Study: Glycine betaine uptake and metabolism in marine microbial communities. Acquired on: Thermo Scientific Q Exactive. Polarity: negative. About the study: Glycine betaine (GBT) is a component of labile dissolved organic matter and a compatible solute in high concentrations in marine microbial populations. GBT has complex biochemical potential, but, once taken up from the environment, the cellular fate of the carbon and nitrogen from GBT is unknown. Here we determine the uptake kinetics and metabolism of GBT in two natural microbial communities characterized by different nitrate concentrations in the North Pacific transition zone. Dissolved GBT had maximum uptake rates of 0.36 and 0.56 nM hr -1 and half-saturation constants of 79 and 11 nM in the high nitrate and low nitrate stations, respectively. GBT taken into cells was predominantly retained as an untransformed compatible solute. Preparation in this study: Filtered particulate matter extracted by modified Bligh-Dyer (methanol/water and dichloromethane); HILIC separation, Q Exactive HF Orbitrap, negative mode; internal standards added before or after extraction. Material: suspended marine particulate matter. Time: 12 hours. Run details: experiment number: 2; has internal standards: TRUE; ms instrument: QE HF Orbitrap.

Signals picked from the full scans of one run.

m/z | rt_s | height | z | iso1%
159.067 | 694 | 3.6e5 | - | -
107.024 | 694 | 3.5e5 | - | -
108.019 | 694 | 2.6e5 | - | -
121.040 | 694 | 2.4e5 | - | -
149.046 | 694 | 2.4e5 | - | -
187.062 | 694 | 2.2e5 | - | -
190.073 | 694 | 2.0e5 | - | -
198.078 | 694 | 1.9e5 | - | -
184.062 | 694 | 1.9e5 | - | -
96.056 | 694 | 1.8e5 | - | -
331.115 | 694 | 1.3e5 | - | -
152.046 | 694 | 1.2e5 | - | -
165.078 | 694 | 1.2e5 | - | -
127.050 | 694 | 9.7e4 | - | -
140.965 | 695 | 2.9e5 | - | -
138.066 | 695 | 2.4e5 | - | -
238.949 | 695 | 2.2e5 | - | -
318.096 | 697 | 2.5e5 | - | -
171.006 | 697 | 2.1e5 | - | -
60.967 | 698 | 8.0e5 | - | -
61.998 | 698 | 2.6e5 | - | -
75.993 | 698 | 2.2e5 | - | -
100.039 | 698 | 1.4e5 | - | -
256.911 | 698 | 1.3e5 | - | -
256.947 | 698 | 1.0e5 | - | -
63.999 | 699 | 1.8e5 | - | -
214.933 | 699 | 1.7e5 | - | -
214.080 | 699 | 1.5e5 | - | -
101.023 | 699 | 1.4e5 | - | -
115.039 | 699 | 1.2e5 | - | -
128.034 | 699 | 1.1e5 | - | -
60.981 | 700 | 6.8e5 | - | -
172.957 | 700 | 1.2e5 | - | -
61.017 | 701 | 8.1e5 | - | -
157.051 | 701 | 7.7e5 | - | -
171.067 | 701 | 6.4e5 | - | -
123.055 | 701 | 5.4e5 | - | -
134.035 | 701 | 5.4e5 | - | -
118.040 | 701 | 5.0e5 | - | -
159.067 | 701 | 5.0e5 | - | -
186.078 | 701 | 4.7e5 | - | -
189.078 | 701 | 3.6e5 | - | -
177.078 | 701 | 2.9e5 | - | -
146.072 | 701 | 2.4e5 | - | -
173.082 | 701 | 2.0e5 | - | -
88.003 | 701 | 1.8e5 | - | -
125.035 | 701 | 1.8e5 | - | -
80.916 | 701 | 1.3e5 | - | -
237.124 | 701 | 9.9e4 | - | -
147.029 | 702 | 1.3e5 | - | -
61.010 | 703 | 1.7e5 | - | -
61.027 | 704 | 3.5e5 | - | -
85.028 | 704 | 1.3e5 | - | -
139.031 | 704 | 1.3e5 | - | -
105.045 | 705 | 5.2e5 | - | -
87.019 | 705 | 1.9e5 | - | -
96.008 | 705 | 1.2e5 | - | -
89.023 | 705 | 1.2e5 | - | -
121.051 | 706 | 6.0e5 | - | -
142.980 | 706 | 2.4e5 | - | -
61.017 | 707 | 4.3e5 | - | -
72.008 | 707 | 2.2e5 | - | -
228.038 | 707 | 2.0e5 | - | -
184.062 | 707 | 1.1e5 | - | -
101.035 | 707 | 8.8e4 | - | -
101.060 | 708 | 3.3e5 | - | -
61.027 | 708 | 3.0e5 | - | -
60.979 | 708 | 2.6e5 | - | -
210.059 | 708 | 2.2e5 | - | -
141.000 | 709 | 1.3e5 | - | -
211.037 | 710 | 2.0e5 | - | -
363.079 | 710 | 1.6e5 | - | -
63.999 | 710 | 1.5e5 | - | -
65.013 | 711 | 6.6e5 | - | -
60.870 | 711 | 6.5e5 | - | -
82.029 | 711 | 5.0e5 | - | -
130.040 | 711 | 4.8e5 | - | -
133.051 | 711 | 4.2e5 | - | -
124.051 | 711 | 3.6e5 | - | -
147.067 | 711 | 3.1e5 | - | -
363.091 | 711 | 2.3e5 | - | -
404.105 | 712 | 7.4e5 | - | -
377.086 | 713 | 2.6e5 | - | -
375.119 | 713 | 1.3e5 | - | -
352.146 | 714 | 7.1e5 | - | -
416.145 | 714 | 6.2e5 | - | -
389.126 | 714 | 2.0e5 | - | -
375.131 | 715 | 2.0e5 | - | -
146.071 | 716 | 2.1e5 | - | -
100.003 | 716 | 1.2e5 | - | -
488.163 | 717 | 3.6e5 | - | -
60.957 | 717 | 3.5e5 | - | -
61.004 | 717 | 3.2e5 | - | -
228.034 | 717 | 2.4e5 | - | -
128.034 | 718 | 5.8e5 | - | -
161.045 | 718 | 3.4e5 | - | -
102.055 | 718 | 5.6e5 | - | -
500.203 | 718 | 3.1e5 | - | -
202.003 | 718 | 1.5e5 | - | -
168.027 | 719 | 3.6e5 | - | -
